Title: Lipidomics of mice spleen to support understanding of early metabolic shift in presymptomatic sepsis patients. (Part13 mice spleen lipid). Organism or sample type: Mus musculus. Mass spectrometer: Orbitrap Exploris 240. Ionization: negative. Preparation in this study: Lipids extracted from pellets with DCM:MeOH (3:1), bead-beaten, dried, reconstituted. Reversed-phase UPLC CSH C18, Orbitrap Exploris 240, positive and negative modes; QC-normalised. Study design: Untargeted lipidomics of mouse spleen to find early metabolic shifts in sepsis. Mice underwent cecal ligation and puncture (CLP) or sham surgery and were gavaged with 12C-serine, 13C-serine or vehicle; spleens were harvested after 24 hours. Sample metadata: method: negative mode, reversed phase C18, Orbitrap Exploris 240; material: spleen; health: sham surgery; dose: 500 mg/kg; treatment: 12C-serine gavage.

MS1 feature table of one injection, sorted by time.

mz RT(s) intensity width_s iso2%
1064.491 567 1.7e5 16 -
918.554 567 1.4e5 15 -
794.547 567 5.0e5 14 -
1085.128 567 4.9e5 10 98
940.549 567 3.6e5 16 -
856.537 567 2.5e5 15 -
936.538 567 1.4e5 14 -
1063.489 567 1.2e5 14 -
822.568 567 1.2e5 15 -
1002.520 568 4.4e5 15 -
889.544 568 1.4e5 14 -
995.501 568 1.3e5 14 -
1070.508 569 2.0e5 16 -
801.612 569 1.0e5 11 -
991.167 570 4.1e5 8 42
729.106 571 6.2e5 11 22
933.214 571 2.2e5 10 84
728.523 571 1.0e5 10 -
865.161 571 1.0e5 9 -
994.183 571 1.2e5 7 -
1022.095 571 1.1e5 9 77
1020.090 571 1.0e5 11 -
943.184 572 6.4e5 10 -
990.166 572 5.0e5 10 -
962.079 572 3.3e5 9 57
999.093 572 2.6e5 11 31
890.197 572 1.8e5 9 57
1030.118 572 1.6e5 9 89
1021.200 573 8.6e5 11 77
970.202 573 3.7e5 11 83
996.096 573 3.3e5 10 104
960.079 573 2.5e5 9 -
889.196 573 1.8e5 10 -
966.206 573 1.8e5 9 -
827.628 573 1.8e5 11 -
889.251 573 1.2e5 9 -
936.212 573 1.2e5 9 -
818.530 573 1.1e5 12 -
1006.124 573 5.9e5 11 72
921.150 573 3.2e5 11 77
977.171 573 3.1e5 11 79
760.528 573 2.1e5 11 -
863.163 573 1.5e5 11 -
996.188 573 1.1e5 8 -
945.182 574 6.3e5 11 -
875.145 574 2.2e5 11 73
1097.218 574 1.1e5 9 -
828.631 575 1.0e5 10 -
1010.121 575 1.4e5 12 -
1048.013 575 1.0e5 11 -
774.544 577 5.1e5 12 -
1095.219 577 1.1e5 9 -
595.100 577 1.2e5 12 -
981.224 577 1.2e5 10 -
983.224 577 1.1e5 11 -
801.126 579 1.6e5 12 -
982.225 579 1.1e5 10 -
682.430 579 1.1e5 9 -
810.527 580 1.6e5 10 -
595.488 580 1.2e5 8 -
872.499 580 1.2e5 10 -
661.369 581 7.4e5 8 70
671.398 581 5.4e5 8 36
492.109 581 2.1e5 53 81
697.346 581 1.9e5 8 94
834.526 581 1.6e5 9 -
681.427 581 2.9e5 7 -
652.473 581 2.5e5 8 -
1027.160 581 2.5e5 11 -
346.018 582 2.3e5 20 -
575.482 582 1.8e5 8 -
536.504 582 1.0e5 8 -
744.140 582 1.2e5 10 -
1090.123 583 1.3e5 9 -
297.047 583 1.0e5 11 -
988.484 584 2.2e5 12 -
904.516 584 1.0e5 12 -
745.139 584 9.9e4 9 -
858.526 584 7.0e5 11 18
1085.128 584 5.2e5 9 -
990.566 584 3.0e5 12 20
1013.089 584 2.6e5 7 84
743.139 584 1.7e5 10 -
906.555 584 1.6e5 12 19
491.359 584 1.6e5 10 -
927.516 584 1.1e5 10 -
848.498 584 1.1e5 12 -
1045.518 584 1.1e5 13 -
984.549 585 6.2e5 10 16
1086.129 585 5.7e5 8 64
844.562 585 3.5e5 11 52
1052.535 585 3.1e5 11 20
776.556 585 2.8e5 12 -
494.244 585 1.8e5 20 -
1050.455 585 1.1e5 11 34
939.561 585 1.1e5 12 -
888.504 585 1.1e5 10 -
974.522 585 1.1e5 12 -
938.553 585 1.1e5 12 -
968.571 585 1.0e5 9 49
